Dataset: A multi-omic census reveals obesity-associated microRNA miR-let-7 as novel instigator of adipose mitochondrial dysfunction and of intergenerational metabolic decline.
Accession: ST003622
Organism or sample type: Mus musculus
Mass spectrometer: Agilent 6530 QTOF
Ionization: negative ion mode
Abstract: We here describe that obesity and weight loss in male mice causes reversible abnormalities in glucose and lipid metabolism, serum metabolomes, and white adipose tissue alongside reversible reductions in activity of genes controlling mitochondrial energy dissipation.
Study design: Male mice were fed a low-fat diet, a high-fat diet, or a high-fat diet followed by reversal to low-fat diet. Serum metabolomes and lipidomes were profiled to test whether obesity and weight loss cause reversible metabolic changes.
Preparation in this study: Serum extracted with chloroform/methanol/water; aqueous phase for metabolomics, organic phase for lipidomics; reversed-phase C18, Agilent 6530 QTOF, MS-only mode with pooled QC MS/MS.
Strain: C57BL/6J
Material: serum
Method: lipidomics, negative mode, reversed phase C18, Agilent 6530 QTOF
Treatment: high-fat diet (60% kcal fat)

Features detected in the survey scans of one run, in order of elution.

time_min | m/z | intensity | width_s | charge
6.44 | 912.543 | 1.3e3 | 8 | 1
6.44 | 888.558 | 1.3e3 | 2 | -
6.44 | 910.544 | 1.1e3 | 8 | -
6.44 | 889.573 | 1.1e3 | 2 | -
6.44 | 381.301 | 1.1e3 | 7 | -
6.45 | 930.645 | 1.6e3 | 9 | 1
6.45 | 1104.576 | 1.5e3 | 9 | 1
6.45 | 225.017 | 1.5e3 | 5 | -
6.45 | 1118.666 | 1.4e3 | 10 | -
6.45 | 654.570 | 1.3e3 | 8 | -
6.45 | 545.459 | 2.8e3 | 6 | -
6.45 | 113.075 | 2.4e3 | 19 | -
6.45 | 627.552 | 1.5e3 | 3 | -
6.45 | 138.024 | 1.2e3 | 23 | -
6.46 | 600.514 | 3.1e3 | 7 | 1
6.46 | 998.569 | 3.0e3 | 7 | 1
6.46 | 223.144 | 1.7e3 | 2 | -
6.46 | 1080.567 | 1.6e3 | 5 | -
6.46 | 1016.557 | 1.4e3 | 9 | 1
6.46 | 174.006 | 1.3e3 | 13 | -
6.46 | 983.012 | 1.2e3 | 56 | -
6.46 | 934.554 | 1.1e3 | 7 | 1
6.47 | 277.188 | 2.5e3 | 36 | -
6.47 | 678.531 | 2.4e3 | 5 | 1
6.47 | 1080.575 | 1.8e3 | 5 | -
6.47 | 1094.679 | 1.2e3 | 9 | -
6.47 | 992.554 | 1.2e3 | 9 | -
6.47 | 325.186 | 1.2e3 | 24 | -
6.47 | 431.183 | 1.1e3 | 24 | -
6.48 | 564.538 | 2.2e3 | 6 | -
6.48 | 800.565 | 1.8e3 | 7 | -
6.48 | 1036.643 | 1.8e3 | 13 | -
6.48 | 864.576 | 1.3e3 | 7 | -
6.48 | 667.598 | 1.2e3 | 10 | 1
6.49 | 309.180 | 2.0e3 | 23 | -
6.49 | 421.160 | 1.9e3 | 16 | -
6.50 | 755.593 | 1.9e3 | 7 | -
6.50 | 880.650 | 1.5e3 | 8 | -
6.50 | 305.220 | 2.9e3 | 41 | -
6.50 | 195.091 | 1.2e3 | 4 | -
6.50 | 801.566 | 1.2e3 | 7 | -
6.51 | 529.464 | 2.3e3 | 15 | 1
6.51 | 309.183 | 1.5e3 | 3 | -
6.51 | 321.008 | 1.3e3 | 15 | -
6.51 | 794.575 | 1.2e3 | 11 | 1
6.51 | 1002.639 | 1.2e3 | 8 | -
6.52 | 878.651 | 2.3e3 | 6 | -
6.52 | 341.116 | 2.2e3 | 32 | -
6.52 | 956.661 | 1.9e3 | 8 | 1
6.52 | 563.469 | 1.7e3 | 6 | -
6.52 | 826.640 | 1.5e3 | 11 | 1
6.53 | 818.620 | 2.7e3 | 3 | 1
6.53 | 155.004 | 1.9e3 | 20 | -
6.53 | 900.666 | 1.7e3 | 18 | 1
6.53 | 269.248 | 1.5e3 | 9 | -
6.53 | 171.101 | 1.5e3 | 3 | -
6.53 | 365.036 | 1.2e3 | 43 | -
6.54 | 978.642 | 2.4e3 | 8 | 1
6.54 | 862.636 | 2.0e3 | 8 | 1
6.54 | 219.011 | 1.2e3 | 7 | -
6.54 | 423.146 | 1.2e3 | 11 | -
6.54 | 783.643 | 1.2e3 | 10 | -
6.55 | 223.144 | 1.9e3 | 6 | -
6.55 | 1004.665 | 1.5e3 | 7 | -
6.57 | 1173.685 | 2.0e3 | 7 | 1
6.57 | 1085.669 | 1.9e3 | 7 | 1
6.57 | 802.577 | 1.8e3 | 5 | -
6.57 | 401.139 | 1.2e3 | 7 | -
6.58 | 1091.683 | 3.3e3 | 7 | 1
6.58 | 1003.661 | 2.3e3 | 8 | -
6.58 | 821.630 | 2.3e3 | 8 | 1
6.58 | 269.096 | 2.1e3 | 16 | -
6.58 | 899.654 | 2.0e3 | 18 | -
6.58 | 269.247 | 1.4e3 | 7 | -
6.58 | 926.665 | 1.3e3 | 12 | -
6.58 | 401.145 | 1.3e3 | 9 | -
6.58 | 221.008 | 1.2e3 | 4 | -
6.58 | 297.249 | 1.2e3 | 9 | -
6.58 | 254.226 | 1.1e3 | 7 | -
6.59 | 771.638 | 3.1e3 | 8 | 1
6.59 | 335.039 | 1.6e3 | 78 | -
6.59 | 1167.668 | 1.4e3 | 8 | 1
6.59 | 283.039 | 2.0e3 | 19 | -
6.59 | 581.431 | 1.9e3 | 8 | -
6.59 | 1255.685 | 1.1e3 | 8 | -
6.60 | 888.666 | 1.6e3 | 7 | -
6.60 | 884.640 | 1.2e3 | 4 | -
6.60 | 833.646 | 1.2e3 | 14 | -
6.61 | 926.680 | 1.7e3 | 5 | -
6.61 | 852.653 | 1.4e3 | 10 | -
6.61 | 704.557 | 1.3e3 | 13 | -
6.62 | 297.087 | 1.6e3 | 7 | -
6.63 | 832.646 | 2.2e3 | 11 | -
6.63 | 723.525 | 1.2e3 | 7 | -
6.64 | 804.615 | 3.0e3 | 8 | 1
6.64 | 890.691 | 2.4e3 | 8 | 1
6.64 | 875.685 | 1.3e3 | 7 | -
6.64 | 628.537 | 1.3e3 | 6 | -
6.64 | 859.667 | 2.3e3 | 15 | -
6.64 | 253.037 | 1.7e3 | 19 | -
6.64 | 1199.698 | 1.6e3 | 9 | 1
6.64 | 931.659 | 1.4e3 | 10 | -
6.65 | 1117.698 | 3.0e3 | 8 | -
6.65 | 699.523 | 2.0e3 | 7 | -
6.65 | 283.036 | 1.9e3 | 2 | -
6.65 | 814.640 | 1.6e3 | 8 | -
6.65 | 743.532 | 1.2e3 | 5 | -
6.66 | 797.654 | 2.9e3 | 7 | -
6.66 | 836.636 | 2.8e3 | 9 | 1
6.66 | 1029.679 | 2.5e3 | 8 | 1
6.66 | 1111.683 | 1.6e3 | 8 | 1
6.66 | 931.669 | 1.5e3 | 5 | -
6.66 | 294.183 | 1.5e3 | 21 | -
6.66 | 292.025 | 1.1e3 | 7 | -
6.67 | 944.684 | 1.3e3 | 12 | -
6.67 | 172.036 | 1.1e3 | 21 | -
6.68 | 930.648 | 2.6e3 | 8 | -
6.68 | 1118.701 | 2.1e3 | 8 | 1
6.68 | 223.144 | 1.9e3 | 13 | -
6.68 | 1193.685 | 1.5e3 | 8 | 1
6.69 | 884.661 | 1.9e3 | 6 | 1
6.69 | 283.040 | 1.8e3 | 3 | -
6.69 | 171.137 | 1.1e3 | 7 | -
6.69 | 1281.701 | 1.1e3 | 9 | 1
6.70 | 755.583 | 1.5e3 | 13 | -
6.70 | 888.685 | 1.3e3 | 5 | -
6.70 | 937.678 | 1.1e3 | 12 | -
6.70 | 788.560 | 1.1e3 | 6 | 1
6.71 | 969.701 | 1.5e3 | 6 | -
6.71 | 423.143 | 1.5e3 | 14 | -
6.71 | 834.621 | 1.2e3 | 2 | -
6.72 | 179.061 | 1.9e3 | 39 | -
6.72 | 121.035 | 1.8e3 | 143 | -
6.72 | 520.915 | 1.7e3 | 4 | -
6.72 | 656.888 | 1.5e3 | 3 | -
6.72 | 792.861 | 1.2e3 | 31 | -
6.73 | 936.675 | 2.4e3 | 6 | -
6.73 | 359.002 | 2.0e3 | 56 | -
6.73 | 171.102 | 1.5e3 | 7 | -
6.73 | 449.002 | 1.4e3 | 21 | -
6.73 | 321.008 | 1.3e3 | 7 | -
6.73 | 482.154 | 1.2e3 | 37 | -
6.73 | 764.563 | 1.1e3 | 7 | 1
6.74 | 862.655 | 3.2e3 | 8 | 1
6.74 | 886.696 | 3.0e3 | 7 | 1
6.74 | 700.598 | 2.9e3 | 6 | 1
6.74 | 101.005 | 2.2e3 | 37 | -
6.74 | 889.677 | 1.4e3 | 6 | -
6.74 | 970.711 | 1.2e3 | 11 | 1
6.74 | 968.701 | 2.8e3 | 7 | -
6.74 | 912.664 | 1.6e3 | 15 | -
6.74 | 401.140 | 1.4e3 | 18 | -
6.74 | 810.567 | 1.3e3 | 7 | 1
6.74 | 656.584 | 1.2e3 | 10 | 1
6.75 | 832.667 | 2.2e3 | 6 | -
6.76 | 155.005 | 2.2e3 | 18 | -
6.76 | 282.256 | 2.0e3 | 106 | -
6.76 | 666.605 | 1.9e3 | 10 | -
6.76 | 430.161 | 1.3e3 | 44 | -
6.76 | 790.583 | 1.2e3 | 4 | -
6.77 | 646.555 | 3.0e3 | 7 | 1
6.77 | 673.577 | 1.3e3 | 7 | 1
6.77 | 219.011 | 1.1e3 | 4 | -
6.78 | 725.576 | 2.5e3 | 7 | 1
6.78 | 868.621 | 2.1e3 | 13 | -
6.78 | 673.582 | 1.6e3 | 4 | 1
6.78 | 319.234 | 1.4e3 | 26 | -
6.78 | 790.574 | 1.2e3 | 6 | -
6.79 | 485.009 | 1.2e3 | 8 | -
6.79 | 353.211 | 1.8e3 | 40 | -
6.79 | 195.086 | 1.5e3 | 17 | -
6.79 | 477.394 | 1.4e3 | 14 | -
6.80 | 875.665 | 2.8e3 | 11 | -
6.80 | 766.575 | 1.7e3 | 7 | 1
6.80 | 640.585 | 1.4e3 | 12 | -
6.80 | 134.050 | 1.3e3 | 37 | -
6.80 | 202.036 | 1.3e3 | 3 | -
6.80 | 311.173 | 1.3e3 | 11 | -
6.80 | 894.605 | 1.1e3 | 6 | -
6.81 | 812.581 | 2.7e3 | 6 | 1
6.81 | 422.137 | 2.5e3 | 39 | -
6.81 | 101.009 | 2.3e3 | 5 | -
6.81 | 225.014 | 1.6e3 | 6 | -
6.81 | 417.038 | 1.2e3 | 8 | -
6.82 | 676.588 | 2.7e3 | 6 | 1
6.82 | 499.174 | 2.3e3 | 24 | 1
6.82 | 956.666 | 1.3e3 | 4 | -
6.82 | 623.571 | 1.3e3 | 4 | -
6.83 | 400.150 | 3.0e3 | 64 | -
6.83 | 269.094 | 1.8e3 | 39 | -
6.83 | 321.006 | 1.3e3 | 8 | -
6.83 | 477.398 | 1.3e3 | 7 | -
6.83 | 353.209 | 1.6e3 | 14 | -
6.83 | 220.089 | 1.1e3 | 2 | -
6.83 | 614.530 | 1.1e3 | 8 | -
6.84 | 876.661 | 1.5e3 | 10 | -
6.85 | 340.129 | 1.8e3 | 44 | -
6.85 | 197.967 | 1.3e3 | 10 | -
6.85 | 454.121 | 1.2e3 | 20 | -
6.85 | 447.037 | 1.2e3 | 3 | -
6.86 | 623.574 | 1.8e3 | 7 | 1
6.87 | 695.544 | 1.7e3 | 12 | -
6.87 | 697.618 | 1.6e3 | 8 | 1
6.87 | 904.648 | 1.3e3 | 4 | -
6.87 | 203.032 | 1.2e3 | 18 | -
6.88 | 636.595 | 1.7e3 | 6 | 1
6.88 | 677.580 | 1.4e3 | 2 | -
6.88 | 212.103 | 1.2e3 | 7 | -
6.88 | 309.179 | 2.4e3 | 153 | -
6.88 | 750.586 | 1.8e3 | 6 | 1
6.88 | 225.019 | 1.4e3 | 4 | -
6.88 | 241.221 | 1.2e3 | 40 | -
6.88 | 160.979 | 1.2e3 | 19 | -
6.88 | 311.173 | 1.1e3 | 11 | -
6.88 | 990.739 | 1.1e3 | 9 | -
6.89 | 59.080 | 3.5e3 | 32 | -
6.89 | 696.612 | 3.2e3 | 7 | -
6.90 | 409.314 | 1.2e3 | 49 | -
6.91 | 233.035 | 1.3e3 | 5 | -
6.91 | 382.019 | 1.2e3 | 3 | -
6.91 | 284.271 | 1.1e3 | 24 | -
6.92 | 101.004 | 1.9e3 | 6 | -
6.93 | 858.662 | 2.9e3 | 8 | -
6.93 | 664.591 | 1.2e3 | 7 | -
6.93 | 955.700 | 1.1e3 | 6 | -
6.94 | 841.636 | 2.1e3 | 4 | -
6.94 | 946.655 | 1.8e3 | 7 | 1
6.94 | 1023.694 | 1.6e3 | 9 | 1
6.94 | 1007.680 | 1.3e3 | 7 | -
6.94 | 856.660 | 1.2e3 | 4 | -
6.95 | 945.640 | 1.2e3 | 9 | -
6.95 | 786.657 | 1.2e3 | 6 | -
6.95 | 901.654 | 1.2e3 | 5 | -
6.96 | 841.634 | 2.9e3 | 8 | -
6.96 | 862.601 | 2.6e3 | 5 | -
6.96 | 910.662 | 2.6e3 | 8 | 1
6.96 | 906.666 | 2.5e3 | 8 | 1
6.96 | 914.607 | 1.2e3 | 3 | 1
6.97 | 882.661 | 3.1e3 | 13 | -
6.97 | 956.702 | 1.8e3 | 8 | 1
6.97 | 940.653 | 1.7e3 | 10 | -
6.97 | 1006.678 | 1.6e3 | 8 | -
6.97 | 1566.292 | 1.3e3 | 4 | 1
6.97 | 785.003 | 1.2e3 | 17 | -
6.97 | 947.669 | 1.1e3 | 7 | 1
6.98 | 929.690 | 1.7e3 | 4 | -
6.98 | 1173.758 | 2.3e3 | 6 | 1
6.98 | 456.999 | 1.6e3 | 58 | -
6.98 | 321.003 | 1.2e3 | 6 | -
6.98 | 202.033 | 1.1e3 | 10 | -
6.99 | 883.663 | 2.0e3 | 9 | -
6.99 | 873.021 | 1.1e3 | 27 | -
7.00 | 850.656 | 2.0e3 | 7 | 1
7.01 | 900.674 | 2.0e3 | 2 | -
7.03 | 754.577 | 2.7e3 | 7 | -
7.03 | 855.675 | 2.4e3 | 6 | -
7.03 | 284.274 | 1.2e3 | 8 | -
7.03 | 867.653 | 1.5e3 | 8 | -
7.03 | 221.004 | 1.4e3 | 15 | -
7.03 | 885.681 | 1.3e3 | 9 | -
7.04 | 884.583 | 2.9e3 | 8 | 1
7.04 | 223.144 | 1.8e3 | 2 | -
7.04 | 884.666 | 1.6e3 | 12 | -
7.04 | 225.016 | 1.1e3 | 3 | -
7.05 | 812.665 | 3.3e3 | 7 | 1
7.05 | 890.671 | 3.0e3 | 7 | 1
7.06 | 321.005 | 1.4e3 | 10 | -
7.07 | 701.540 | 1.7e3 | 6 | -
7.07 | 1024.583 | 1.2e3 | 4 | 1
7.07 | 171.102 | 1.2e3 | 6 | -
7.08 | 197.053 | 2.3e3 | 131 | -
7.08 | 409.408 | 1.7e3 | 16 | -
7.08 | 721.547 | 1.7e3 | 7 | 1
7.08 | 702.596 | 1.4e3 | 9 | -
7.08 | 745.549 | 1.4e3 | 3 | 1
7.08 | 655.603 | 2.3e3 | 4 | -
7.08 | 337.236 | 1.6e3 | 19 | -
7.08 | 677.517 | 1.1e3 | 5 | -
7.08 | 319.235 | 1.1e3 | 36 | -
7.09 | 838.594 | 2.4e3 | 7 | 1
7.09 | 101.004 | 2.1e3 | 9 | -
7.09 | 421.160 | 2.1e3 | 45 | -
7.09 | 662.610 | 1.5e3 | 6 | -
7.09 | 181.074 | 1.3e3 | 11 | -
7.09 | 311.176 | 1.1e3 | 12 | -
7.10 | 703.002 | 1.4e3 | 5 | -
7.10 | 768.601 | 1.4e3 | 11 | -
7.10 | 908.675 | 1.2e3 | 14 | 1
7.11 | 722.630 | 2.6e3 | 6 | 1
7.11 | 794.614 | 2.0e3 | 10 | -
7.11 | 880.665 | 1.7e3 | 7 | 1
7.11 | 927.690 | 1.3e3 | 8 | -
7.12 | 738.590 | 1.6e3 | 8 | 1
7.12 | 662.604 | 1.5e3 | 6 | 1
7.12 | 776.604 | 1.4e3 | 7 | -
7.12 | 685.619 | 1.4e3 | 7 | -
7.12 | 660.575 | 1.2e3 | 6 | -
7.12 | 740.635 | 1.1e3 | 10 | -
7.12 | 284.271 | 1.1e3 | 13 | -
7.12 | 224.029 | 3.3e3 | 35 | -
7.12 | 624.595 | 1.9e3 | 8 | 1
7.12 | 716.601 | 1.3e3 | 10 | -
7.12 | 958.686 | 1.2e3 | 8 | 1
7.13 | 968.622 | 1.8e3 | 4 | -
7.13 | 1050.599 | 1.2e3 | 8 | 1
7.13 | 202.036 | 1.2e3 | 9 | -
7.13 | 690.590 | 1.2e3 | 13 | -
7.14 | 944.603 | 3.0e3 | 7 | 1
7.14 | 684.616 | 2.6e3 | 9 | -
7.14 | 305.219 | 2.6e3 | 97 | -
7.14 | 253.040 | 1.3e3 | 10 | -
7.15 | 593.572 | 2.4e3 | 5 | -
7.15 | 1026.599 | 2.3e3 | 8 | 1
7.15 | 277.188 | 2.0e3 | 20 | -
7.15 | 1108.603 | 1.6e3 | 7 | 1
7.16 | 682.606 | 3.3e3 | 9 | 1
7.16 | 864.617 | 1.8e3 | 5 | -
7.17 | 638.575 | 2.3e3 | 6 | 1
7.17 | 155.005 | 2.0e3 | 8 | -
7.17 | 397.229 | 1.3e3 | 15 | -
7.17 | 795.617 | 1.2e3 | 11 | -
7.17 | 785.667 | 1.4e3 | 7 | -
7.18 | 59.080 | 3.4e3 | 6 | -
7.18 | 337.231 | 1.3e3 | 8 | -
7.18 | 1198.759 | 1.1e3 | 8 | 1
7.19 | 764.602 | 1.3e3 | 7 | 1
7.20 | 700.589 | 1.4e3 | 6 | -
7.20 | 158.942 | 1.1e3 | 9 | -
7.21 | 1197.757 | 1.3e3 | 8 | -
7.21 | 159.078 | 1.3e3 | 3 | -
7.21 | 375.182 | 1.3e3 | 63 | -
7.21 | 619.022 | 1.2e3 | 17 | -
7.21 | 325.186 | 1.1e3 | 7 | -
7.22 | 710.630 | 2.3e3 | 10 | 1
7.22 | 572.434 | 1.4e3 | 7 | -
7.22 | 138.023 | 1.3e3 | 10 | -
7.22 | 367.003 | 1.1e3 | 7 | -
7.22 | 454.121 | 1.4e3 | 25 | -
7.22 | 650.611 | 1.4e3 | 5 | -
7.23 | 807.610 | 2.7e3 | 9 | -
7.23 | 174.006 | 1.7e3 | 34 | -
7.23 | 888.609 | 1.4e3 | 4 | -
7.24 | 101.008 | 2.0e3 | 16 | -
7.24 | 365.034 | 1.2e3 | 14 | -
7.25 | 288.030 | 1.5e3 | 3 | -
7.25 | 430.161 | 1.1e3 | 29 | -
7.26 | 217.126 | 2.5e3 | 18 | -
7.26 | 181.075 | 1.6e3 | 40 | -
7.27 | 253.037 | 1.4e3 | 9 | -
7.27 | 1119.713 | 1.3e3 | 8 | 1
7.27 | 619.589 | 1.9e3 | 6 | -
7.27 | 195.091 | 1.3e3 | 3 | -
7.27 | 876.701 | 1.2e3 | 9 | -
7.27 | 657.566 | 1.2e3 | 10 | -
7.27 | 849.662 | 1.1e3 | 7 | -
7.28 | 449.005 | 1.4e3 | 16 | -
7.28 | 233.034 | 1.4e3 | 12 | -
7.28 | 337.233 | 1.4e3 | 14 | -
7.28 | 269.247 | 1.2e3 | 11 | -
7.29 | 1037.713 | 2.5e3 | 7 | 1
7.30 | 942.686 | 2.4e3 | 9 | 1
7.30 | 283.038 | 2.2e3 | 29 | -
7.30 | 970.718 | 1.8e3 | 6 | -
7.30 | 340.129 | 1.8e3 | 21 | -
7.30 | 221.004 | 1.5e3 | 7 | -
7.30 | 697.549 | 1.3e3 | 6 | -
7.30 | 219.010 | 1.3e3 | 35 | -
7.30 | 202.034 | 1.1e3 | 4 | -
7.31 | 957.681 | 2.0e3 | 8 | -
7.31 | 916.708 | 2.0e3 | 8 | 1
7.31 | 878.671 | 1.5e3 | 7 | 1
7.32 | 835.648 | 2.2e3 | 7 | -
7.32 | 940.694 | 1.8e3 | 9 | 1
7.32 | 891.690 | 1.3e3 | 9 | 1
7.32 | 864.665 | 2.7e3 | 9 | 1
7.32 | 277.186 | 1.7e3 | 5 | -
7.32 | 225.015 | 1.3e3 | 15 | -
7.32 | 531.003 | 1.1e3 | 35 | -
7.33 | 782.627 | 3.1e3 | 12 | -
7.33 | 918.720 | 1.7e3 | 7 | 1
7.33 | 971.716 | 1.2e3 | 6 | -
7.35 | 203.032 | 1.4e3 | 19 | -
7.36 | 423.142 | 1.3e3 | 3 | -
7.36 | 444.988 | 1.2e3 | 21 | -
7.36 | 844.645 | 1.2e3 | 3 | -
7.36 | 854.703 | 1.1e3 | 4 | -
7.36 | 233.034 | 1.4e3 | 8 | -
7.37 | 277.192 | 1.3e3 | 3 | -
7.37 | 552.038 | 1.2e3 | 52 | -
7.38 | 217.126 | 2.1e3 | 6 | -
7.38 | 151.003 | 1.6e3 | 27 | -
7.38 | 397.230 | 1.2e3 | 39 | -
7.38 | 311.173 | 1.2e3 | 16 | -
7.38 | 505.002 | 1.1e3 | 19 | -
7.39 | 101.004 | 2.2e3 | 24 | -
7.39 | 844.632 | 1.3e3 | 7 | -
7.40 | 682.590 | 1.9e3 | 4 | 1
7.40 | 159.081 | 1.4e3 | 5 | -
7.40 | 179.062 | 1.4e3 | 7 | -
7.40 | 737.597 | 1.3e3 | 7 | 1
